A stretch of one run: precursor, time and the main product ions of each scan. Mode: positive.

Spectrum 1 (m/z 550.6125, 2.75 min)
86.0686|63
116.0328|56
120.0414|63
127.0454|39
136.0314|272
137.0340|45
155.0316|194
183.0901|127
213.0175|100
217.0637|119
230.0388|1000
231.0363|116
235.0676|218
236.0718|32
245.0471|90
252.0520|46
263.0532|95
337.1142|132
360.0738|43
365.0993|210
366.1028|46
399.0735|48

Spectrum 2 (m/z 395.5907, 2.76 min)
86.0707|947
91.0294|207
110.0386|569
116.0354|436
119.0124|309
120.0450|664
127.0476|152
130.0246|372
136.0334|1000
148.0323|152
155.0352|239
217.0679|731
227.0591|220
229.0279|207
229.0857|846
230.0272|163
233.0530|159
239.0542|194
261.0419|228
318.0497|334
348.0562|192
376.0791|163

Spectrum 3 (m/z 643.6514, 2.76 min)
86.0707|223
120.0440|277
183.0938|117
195.0536|119
199.0473|220
204.0156|171
216.0569|261
217.0683|154
227.0346|377
229.0857|129
244.0554|205
245.0452|136
289.0758|129
315.1003|113
317.0621|173
342.0787|193
344.0775|1000
345.0841|156
427.0687|136
455.1256|164
583.1476|511
584.1448|134

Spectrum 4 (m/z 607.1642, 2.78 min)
86.0719|59
120.0463|51
127.0502|48
133.0242|38
136.0376|156
155.0376|119
183.0983|90
185.1140|132
213.0269|85
213.1016|140
217.0726|93
229.0923|48
230.0501|1000
231.0514|109
245.0597|58
252.0637|46
287.0687|40
337.1292|92
365.1148|111
376.1228|42
399.0910|48
594.1548|69

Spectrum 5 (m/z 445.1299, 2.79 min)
86.0739|56
119.0187|49
120.0496|111
127.0533|124
136.0404|1000
137.0426|87
155.0415|196
183.1016|42
217.0777|279
229.0962|609
230.1009|65
235.0842|490
236.0853|55
245.0663|240
263.0708|141
286.1034|139
302.0712|42
360.0992|39
383.1310|477
384.1322|127
399.0988|282
400.1014|50

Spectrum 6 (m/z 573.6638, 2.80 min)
86.0742|55
116.0407|69
118.0555|66
120.0499|156
171.1058|422
172.1069|63
195.0607|58
199.0920|269
215.0860|117
217.0785|66
227.0459|60
229.0948|66
230.0537|196
245.0619|73
247.0812|47
277.0829|46
328.1408|73
344.0891|164
426.1071|193
475.1208|1000
476.1256|51
480.1447|51

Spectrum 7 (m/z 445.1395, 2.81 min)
86.0761|70
116.0430|39
119.0224|49
120.0531|77
127.0569|111
136.0435|1000
137.0473|104
155.0456|169
217.0830|216
218.0872|37
229.1009|560
230.1038|68
235.0889|568
236.0918|89
245.0713|186
263.0777|192
286.1082|143
360.1072|42
383.1389|520
384.1401|112
399.1091|289
400.1101|73

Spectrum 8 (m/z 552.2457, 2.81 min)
86.0760|248
98.0375|44
110.0443|33
120.0523|40
136.0416|58
183.1049|325
184.1095|54
211.0942|344
212.0958|65
217.0869|37
229.1011|1000
230.0600|184
230.1054|115
245.0688|35
324.1510|259
325.1521|66
342.1598|128
343.1598|36
365.1296|48
439.1914|70
550.6363|63
552.2460|792

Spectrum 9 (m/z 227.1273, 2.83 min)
81.0535|61
86.0768|656
87.0829|38
112.0250|38
114.0555|31
123.8926|29
154.1257|174
182.1147|271
183.0594|57
183.1214|46
197.0303|55
199.1451|199
200.0735|44
200.1393|29
201.0880|46
227.1261|1000

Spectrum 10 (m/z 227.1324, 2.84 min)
84.0653|32
86.0814|290
87.0832|35
97.0464|26
114.0674|155
153.0786|26
154.1264|108
156.0573|38
163.0665|18
181.0613|17
182.1199|236
183.1222|23
184.0272|27
193.0201|31
199.1449|146
211.0649|23
227.1323|1000

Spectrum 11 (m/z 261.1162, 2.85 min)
86.0824|194
91.0411|19
103.0370|62
105.0510|38
113.0181|38
114.0233|14
114.0729|74
120.0606|1000
121.0628|48
128.0455|13
130.0374|18
132.0592|16
146.0402|13
148.0534|21
155.0539|17
188.1124|131
189.1075|29
216.1020|146
233.1251|91
234.1261|46
234.1794|14
261.1158|689

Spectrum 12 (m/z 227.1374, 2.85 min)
84.9488|81
86.0825|381
114.0709|49
125.0451|65
129.0400|51
136.0580|59
143.0977|46
150.0441|62
153.0770|86
154.1349|154
181.0453|54
182.1233|203
185.0390|59
209.0700|54
227.1390|1000

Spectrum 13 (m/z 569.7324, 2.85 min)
84.0300|197
86.0811|678
116.0516|322
120.0605|433
132.0798|361
195.0794|231
199.0746|231
199.1125|229
211.1096|201
213.1243|363
217.0972|454
227.0662|286
229.1160|662
230.0706|263
245.0759|1000
249.0786|209
292.1191|241
342.1238|227
358.1382|744
360.1284|208
455.1903|243
474.6628|396

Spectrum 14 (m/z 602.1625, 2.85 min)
86.0816|559
116.0509|522
120.0602|407
136.0545|193
160.0267|186
167.0528|167
183.1206|163
217.0951|879
218.0973|232
229.1154|491
230.0706|344
245.0815|598
247.0965|222
263.0947|252
340.0737|661
344.1187|285
360.1293|1000
361.1343|218
459.1290|286
487.1147|191
583.2242|200
584.2352|167

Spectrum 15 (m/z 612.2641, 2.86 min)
86.0841|142
118.0693|140
120.0627|239
171.1243|434
174.0413|868
199.0801|252
199.1156|974
200.1183|135
217.1023|221
227.0704|425
245.0795|824
259.1188|453
287.1082|922
288.1098|182
296.1527|163
298.1704|220
342.1319|236
344.1318|1000
345.1334|200
455.1965|166
583.2382|545
584.2443|147

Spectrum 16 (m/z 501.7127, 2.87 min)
86.0847|509
120.0627|187
127.0699|99
136.0561|576
155.0587|165
183.1224|79
185.1376|477
186.1406|82
213.1281|372
214.1311|110
217.1030|229
229.1211|1000
230.1259|99
245.0933|182
261.0849|98
286.1344|132
376.1624|88
383.1730|487
384.1752|105
399.1449|223
400.1455|75
408.1331|63

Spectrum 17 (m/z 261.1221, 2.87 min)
86.0830|444
87.0861|92
103.0376|58
113.0157|73
113.0520|52
118.0443|66
120.0192|68
120.0632|758
121.0675|155
136.0507|79
144.0677|126
148.0319|71
157.0549|63
174.0793|84
188.1162|244
189.1174|126
216.1050|81
233.0957|115
233.1353|262
234.1305|89
244.1283|55
261.1238|1000

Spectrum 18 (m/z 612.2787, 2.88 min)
120.0663|152
169.1132|83
171.1270|208
174.0449|1000
175.0463|99
195.0898|80
197.1050|102
199.0839|73
199.1199|287
217.1069|112
227.0759|118
229.0880|74
230.0870|110
245.0856|307
259.1238|318
287.1143|641
288.1197|133
296.1620|68
298.1757|80
342.1403|65
344.1401|242
583.2515|99

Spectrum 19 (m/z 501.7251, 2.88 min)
86.0854|588
116.0556|120
120.0660|191
127.0732|71
136.0587|502
155.0625|137
156.0667|82
183.1267|122
185.1419|547
213.1348|357
217.1087|204
229.1275|1000
233.0968|115
245.0961|236
261.0943|99
286.1381|246
376.1678|116
380.1476|88
383.1823|625
399.1499|255
400.1540|83
473.2139|88

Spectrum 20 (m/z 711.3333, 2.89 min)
84.0359|89
86.0868|152
120.0693|87
169.1175|105
171.0937|91
197.1095|127
199.0884|302
217.1126|91
227.0800|167
229.0961|106
229.1326|82
230.0924|81
245.1027|115
298.1465|302
326.1423|82
342.1469|146
344.1482|1000
345.1507|218
397.2066|175
496.2615|297
497.2716|80
583.2651|219

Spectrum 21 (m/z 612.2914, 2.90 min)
86.0877|242
110.0599|147
116.0589|148
120.0676|378
136.0617|157
169.1161|191
171.1300|186
174.0479|1000
175.0489|147
183.1320|157
197.1105|115
199.1270|298
211.1196|231
213.1325|114
217.1107|221
227.0827|125
229.1327|205
245.0938|450
259.1318|448
287.1216|664
342.1433|154
344.1457|542

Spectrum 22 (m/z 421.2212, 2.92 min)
96.0649|11
121.0689|18
124.1028|16
136.0904|27
137.0626|11
151.1144|591
152.1177|71
164.0523|10
169.1235|20
179.1084|169
207.1017|1000
208.1079|67
209.1099|19
215.1271|624
216.1327|47

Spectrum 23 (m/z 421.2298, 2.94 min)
86.0936|62
124.0516|22
124.1068|46
137.0627|27
151.0802|56
151.1187|725
152.1221|62
166.0512|23
167.1124|44
169.1303|31
179.1138|170
180.1167|45
207.1055|1000
208.1114|116
210.0150|24
215.0692|31
215.1326|683
216.1315|102
217.1258|22
224.1220|22
229.0850|25
248.0893|24

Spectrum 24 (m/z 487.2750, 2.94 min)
105.0661|109
116.0663|104
117.0559|98
129.0641|68
130.0657|127
132.0772|725
133.0774|105
145.0863|85
183.1451|71
188.1377|1000
189.1395|106
215.1314|994
216.1360|101
217.1607|72
229.1288|133
229.1456|125
245.1567|286
273.1522|566
274.1547|65
374.1979|421
375.1976|113
487.2710|442

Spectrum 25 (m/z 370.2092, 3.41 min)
86.0958|192
87.0995|53
101.9887|59
132.0553|60
139.0769|53
178.0610|440
186.1227|59
188.0449|121
201.0802|55
206.0546|404
207.0555|66
211.1418|98
229.1547|406
230.1611|252
234.9001|60
255.9062|67
273.1354|1000
274.1254|131
301.1289|792
305.0345|108
308.1962|69
323.0907|73

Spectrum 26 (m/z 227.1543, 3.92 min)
83.0950|72
84.9682|75
101.9796|69
114.9582|69
123.0558|112
134.8856|77
141.0648|92
161.9647|146
162.0107|66
167.0830|92
174.0964|92
176.9384|80
177.0291|69
184.9577|52
203.0830|75
204.1121|54
208.0085|57
211.1295|77
212.1291|69
216.1366|77
225.0262|75
227.1567|1000

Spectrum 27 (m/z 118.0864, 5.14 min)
102.9510|100
112.9576|107
118.0875|1000

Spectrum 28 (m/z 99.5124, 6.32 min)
80.9725|118
88.0057|315
97.0106|1000
97.0552|130

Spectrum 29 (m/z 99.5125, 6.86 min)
88.0033|373
90.0291|53
97.0090|1000
97.0303|175
97.0679|105
98.0070|171

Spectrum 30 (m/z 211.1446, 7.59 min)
86.0994|494
99.0657|72
111.0996|129
114.0969|91
166.1385|49
168.0763|80
183.1341|76
183.1517|80
211.1409|1000

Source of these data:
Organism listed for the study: Escherichia coli
Mass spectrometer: maXis 4G
Sample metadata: material: culture supernatant; extract: solid-phase extraction, methanol eluate; medium: tryptic soy broth
Project: AMG Bloom Attack
Tags: bacteria, cultures, bloom
